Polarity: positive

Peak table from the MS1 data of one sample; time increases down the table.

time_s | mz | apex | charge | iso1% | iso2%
361 | 833.471 | 6.3e3 | 2 | 104 | -
361 | 619.259 | 6.3e3 | 1 | 32 | -
361 | 506.736 | 6.1e3 | 2 | 99 | -
361 | 841.467 | 5.4e3 | 1 | 39 | -
361 | 287.633 | 5.3e3 | - | - | -
361 | 544.576 | 5.3e3 | - | - | -
361 | 280.321 | 5.3e3 | - | - | -
361 | 273.159 | 5.2e3 | - | - | -
361 | 810.979 | 5.1e3 | 2 | 80 | -
361 | 316.610 | 4.9e3 | 2 | 35 | -
361 | 791.492 | 4.9e3 | - | - | -
362 | 313.635 | 2.0e4 | 2 | 45 | -
362 | 588.315 | 1.7e4 | 1 | 36 | -
362 | 240.099 | 1.3e4 | - | - | -
362 | 558.793 | 6.7e3 | - | - | -
362 | 610.310 | 6.5e3 | 1 | 43 | 23
362 | 308.622 | 6.5e3 | - | - | -
362 | 548.297 | 6.2e3 | 2 | 41 | -
362 | 367.201 | 5.9e3 | 3 | 74 | -
362 | 327.079 | 4.5e3 | - | - | -
362 | 338.110 | 4.4e3 | 2 | 37 | -
362 | 627.298 | 2.5e4 | 1 | 48 | -
362 | 497.283 | 5.4e3 | 2 | 67 | -
362 | 642.248 | 4.3e3 | - | - | -
363 | 472.340 | 9.1e3 | 1 | 26 | -
363 | 458.262 | 4.4e3 | - | - | -
363 | 237.619 | 6.1e3 | - | - | -
363 | 431.186 | 5.7e3 | - | - | -
364 | 197.173 | 1.3e4 | - | - | -
364 | 468.366 | 7.2e3 | 1 | 32 | -
365 | 330.335 | 1.3e4 | 1 | 21 | -
365 | 255.943 | 8.5e3 | - | - | -
365 | 386.326 | 5.4e3 | - | - | -
365 | 231.907 | 5.3e3 | - | - | -
365 | 786.594 | 4.7e3 | - | - | -
365 | 448.341 | 1.9e4 | 1 | 26 | -
365 | 110.008 | 1.4e4 | - | - | -
365 | 272.933 | 6.0e3 | - | - | -
366 | 184.002 | 9.6e3 | - | - | -
366 | 466.293 | 1.6e4 | 1 | 20 | -
367 | 231.618 | 6.8e3 | - | - | -
367 | 165.989 | 4.4e3 | - | - | -
367 | 419.184 | 4.5e3 | - | - | -
367 | 235.169 | 2.0e4 | 1 | 18 | -
367 | 231.621 | 6.1e3 | - | - | -
368 | 236.999 | 4.7e3 | - | - | -
368 | 273.646 | 2.3e4 | 2 | 26 | -
368 | 492.240 | 1.9e4 | 1 | 19 | -
368 | 528.309 | 8.4e3 | 1 | 29 | -
369 | 246.623 | 3.4e4 | 2 | 22 | -
369 | 530.319 | 2.2e4 | 1 | 28 | -
369 | 449.197 | 1.7e4 | 1 | 18 | -
369 | 286.310 | 1.1e4 | - | - | -
369 | 452.275 | 6.5e3 | - | - | -
369 | 319.223 | 4.8e3 | - | - | -
369 | 476.274 | 2.9e4 | 1 | 22 | -
369 | 546.354 | 1.3e4 | 1 | 27 | -
369 | 568.335 | 5.5e3 | 1 | 30 | -
369 | 570.355 | 2.9e4 | 1 | 27 | -
369 | 592.340 | 8.1e3 | 1 | 34 | -
369 | 304.654 | 6.9e3 | 2 | 41 | -
369 | 506.357 | 6.4e3 | - | - | -
370 | 494.294 | 2.1e4 | 2 | 44 | -
370 | 250.627 | 6.8e3 | 2 | 27 | -
370 | 457.203 | 1.1e4 | 1 | 20 | -
370 | 494.790 | 8.9e3 | 2 | 31 | -
370 | 259.658 | 1.3e4 | 2 | 39 | -
370 | 356.525 | 1.1e4 | 3 | 54 | -
370 | 479.332 | 1.0e4 | - | - | -
370 | 502.344 | 9.1e3 | 1 | 30 | -
370 | 484.277 | 8.2e3 | 1 | 27 | -
370 | 527.312 | 6.0e3 | 2 | 56 | -
370 | 374.191 | 6.0e3 | - | - | -
370 | 797.474 | 5.6e3 | 1 | 44 | -
370 | 524.298 | 5.1e3 | 2 | 47 | -
370 | 498.796 | 4.5e3 | - | - | -
370 | 268.660 | 3.6e4 | 2 | 24 | -
370 | 597.282 | 3.5e4 | 1 | 29 | 5
370 | 459.249 | 3.3e4 | 1 | 22 | -
370 | 336.222 | 3.0e4 | 1 | 17 | -
370 | 301.634 | 1.8e4 | 2 | 39 | -
370 | 280.170 | 1.8e4 | 2 | 38 | -
370 | 497.972 | 1.7e4 | - | - | -
370 | 507.326 | 1.6e4 | 2 | 64 | -
370 | 295.193 | 1.6e4 | 1 | 16 | -
370 | 518.732 | 1.2e4 | - | - | -
370 | 762.975 | 1.2e4 | 2 | 86 | -
370 | 991.670 | 1.0e4 | - | - | -
370 | 557.798 | 8.9e3 | 2 | 61 | -
370 | 318.119 | 8.2e3 | - | - | -
370 | 267.943 | 6.8e3 | - | - | -
370 | 549.304 | 6.6e3 | 2 | 74 | -
370 | 526.299 | 6.3e3 | 2 | 58 | -
370 | 185.075 | 5.3e3 | - | - | -
370 | 805.466 | 4.7e3 | 2 | 81 | -
370 | 281.171 | 4.4e3 | 2 | 28 | -
371 | 276.654 | 2.6e4 | 2 | 26 | -
371 | 564.315 | 1.5e4 | 1 | 32 | -
371 | 586.306 | 9.3e3 | 1 | 29 | -
371 | 269.647 | 8.8e3 | - | - | -
